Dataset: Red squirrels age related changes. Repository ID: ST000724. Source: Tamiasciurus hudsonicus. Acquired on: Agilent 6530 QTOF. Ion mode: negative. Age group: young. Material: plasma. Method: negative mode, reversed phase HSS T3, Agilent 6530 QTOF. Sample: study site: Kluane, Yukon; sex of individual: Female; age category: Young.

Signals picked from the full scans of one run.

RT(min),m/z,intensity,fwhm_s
24.24,894.548,1.8e4,7
24.25,773.581,1.2e4,4
24.29,365.342,8.9e3,4
24.29,776.546,3.9e4,4
24.32,749.582,1.8e4,4
24.34,918.548,1.7e4,5
24.34,840.533,1.4e4,5
24.35,850.562,1.4e5,4
24.36,762.512,7.4e4,4
24.37,761.581,1.4e4,4
24.39,720.498,1.8e4,5
24.39,853.578,8.5e3,5
24.40,894.548,1.5e4,3
24.41,826.562,2.0e5,4
24.41,816.532,1.6e4,4
24.44,708.499,1.0e4,4
24.44,738.510,3.0e5,3
24.45,746.515,2.0e5,4
24.46,802.563,3.4e5,6
24.46,794.532,1.0e4,7
24.48,714.510,3.2e5,4
24.49,788.525,1.6e5,3
24.49,792.533,2.2e4,7
24.49,876.577,1.2e4,6
24.49,582.511,1.0e5,4
24.49,722.513,2.2e4,3
24.49,572.482,1.6e4,4
24.51,870.548,1.4e4,4
24.54,852.577,1.1e5,4
24.54,842.548,1.0e4,4
24.54,920.564,9.9e3,3
24.58,764.526,3.2e5,4
24.59,819.552,9.4e3,10
24.60,828.579,2.6e5,9
24.61,740.526,4.8e5,4
24.62,820.547,9.0e3,12
24.63,818.549,1.9e4,11
24.64,896.565,1.3e4,10
24.68,746.515,8.6e4,3
24.68,687.546,2.1e4,3
24.68,608.527,1.4e4,3
24.69,775.598,5.5e4,4
24.69,514.276,4.5e4,6
24.69,742.534,4.4e4,4
24.69,325.185,2.7e4,6
24.69,777.546,1.9e4,3
24.69,773.533,1.5e4,9
24.69,808.516,9.8e3,5
24.69,734.514,6.0e4,3
24.69,112.986,5.9e4,6
24.69,852.577,5.5e4,4
24.69,144.923,2.1e4,7
24.70,764.526,5.0e5,3
24.70,861.551,3.9e4,4
24.70,833.520,3.2e4,4
24.70,885.551,2.1e4,4
24.70,728.527,1.9e4,4
24.70,810.564,1.6e4,4
24.70,465.304,1.6e4,4
24.70,768.547,1.5e4,5
24.70,832.517,1.4e4,4
24.70,485.273,1.3e4,4
24.70,887.563,1.3e4,4
24.70,878.591,9.5e3,6
24.70,857.521,8.5e3,5
24.71,724.752,1.4e4,3
24.71,870.449,7.9e3,4
24.72,722.515,2.3e6,3
24.72,722.741,1.7e5,3
24.72,584.527,5.0e4,4
24.73,100.934,4.4e4,7
24.73,574.498,3.1e4,4
24.73,840.576,1.7e4,4
24.74,752.525,6.9e4,4
24.74,130.944,5.6e4,7
24.75,778.560,4.5e4,5
24.75,772.529,2.0e4,6
24.76,628.552,1.4e4,5
24.79,816.577,6.3e4,4
24.79,698.514,3.8e4,5
24.79,884.563,8.6e3,5
24.82,596.526,1.2e4,4
24.83,854.592,6.1e4,5
24.83,922.579,9.4e3,5
24.84,217.952,1.1e4,7
24.84,812.581,9.1e3,4
24.89,748.531,6.6e5,4
24.89,760.529,8.2e3,4
24.89,766.539,2.3e4,8
24.90,794.548,2.2e4,7
24.91,804.578,2.9e5,6
24.91,774.543,9.5e3,4
24.92,716.525,1.8e5,4
24.92,700.529,2.7e4,4
24.93,724.529,1.0e5,5
24.93,796.547,9.0e3,7
24.95,872.563,1.6e4,9
24.97,217.952,1.2e4,9
24.99,838.598,1.3e4,6
24.99,173.929,8.4e3,8
24.99,878.594,7.0e4,4
24.99,946.579,8.5e3,4
25.03,790.541,7.6e4,5
25.04,898.578,1.0e4,4
25.04,748.530,7.2e4,4
25.07,726.543,1.7e4,4
25.07,774.544,9.9e3,5
25.09,854.594,1.2e5,4
25.09,736.530,6.8e4,5
25.09,844.565,9.5e3,5
25.12,766.542,7.3e5,4
25.16,712.530,1.7e4,4
25.17,742.542,9.1e5,4
25.18,830.595,2.4e5,9
25.19,750.545,2.2e4,6
25.19,820.567,1.6e4,13
25.21,600.514,1.3e4,5
25.22,610.542,3.6e4,4
25.22,898.580,1.3e4,8
25.24,880.607,2.5e4,5
25.26,792.555,1.4e4,5
25.29,700.528,1.1e4,4
25.30,818.592,3.1e4,6
25.35,217.952,1.4e4,57
25.40,790.596,1.1e4,6
25.41,774.545,2.5e4,5
25.43,846.580,1.3e4,8
25.43,173.930,1.1e4,5
25.44,856.609,1.2e5,7
25.44,803.629,2.3e4,5
25.44,768.556,2.5e4,4
25.44,924.595,1.6e4,9
25.49,661.505,1.0e4,7
25.50,651.476,2.0e4,6
25.51,750.546,1.4e5,5
25.51,818.533,1.3e4,5
25.54,806.592,1.5e4,6
25.57,776.561,1.2e4,5
25.59,646.555,1.2e4,5
25.59,656.584,9.6e3,6
25.59,742.530,9.6e3,5
25.59,726.545,5.3e4,5
25.59,794.534,8.6e3,5
25.60,844.607,2.1e4,6
25.67,840.613,1.2e4,5
25.71,173.929,1.1e4,7
25.71,129.936,9.0e3,26
25.72,752.561,9.4e4,4
25.72,900.595,1.5e4,11
25.74,832.609,1.5e5,7
25.74,822.579,1.5e4,9
25.75,744.556,7.7e4,4
25.76,728.561,1.1e5,5
25.76,816.613,1.2e4,7
25.83,855.660,1.3e4,6
25.95,627.476,1.1e4,6
26.00,858.624,2.9e4,10
26.01,926.610,8.1e3,12
26.19,465.305,1.2e4,32
26.19,724.519,1.7e4,5
26.19,628.545,1.6e4,6
26.19,638.574,8.3e3,6
26.22,653.492,2.7e4,7
26.22,663.521,1.0e4,6
26.28,728.561,8.3e3,6
26.50,831.660,3.3e4,7
26.50,899.646,1.0e4,7
26.51,730.576,8.9e3,6
26.63,857.676,4.3e4,7
26.63,925.663,1.2e4,7
26.63,847.646,9.3e3,7
26.73,770.561,1.4e4,9
26.77,629.492,8.1e3,7
26.92,796.577,1.0e4,7
27.10,655.508,2.5e4,8
27.17,845.676,2.0e4,8
27.47,784.578,2.0e4,7
27.58,656.576,1.9e4,7
27.59,752.551,2.4e4,7
27.79,778.566,3.1e4,7
27.80,682.591,2.3e4,7
27.80,692.620,8.3e3,8
27.89,473.284,1.0e5,34
27.97,859.691,2.8e4,9
27.97,927.679,9.5e3,10
28.35,798.592,9.3e3,8
28.49,670.592,3.0e4,8
28.49,680.621,1.1e4,8
28.50,766.566,2.9e4,8
29.31,810.530,8.9e3,35
29.57,780.583,5.0e4,10
29.57,684.608,4.9e4,9
29.58,694.636,1.8e4,9
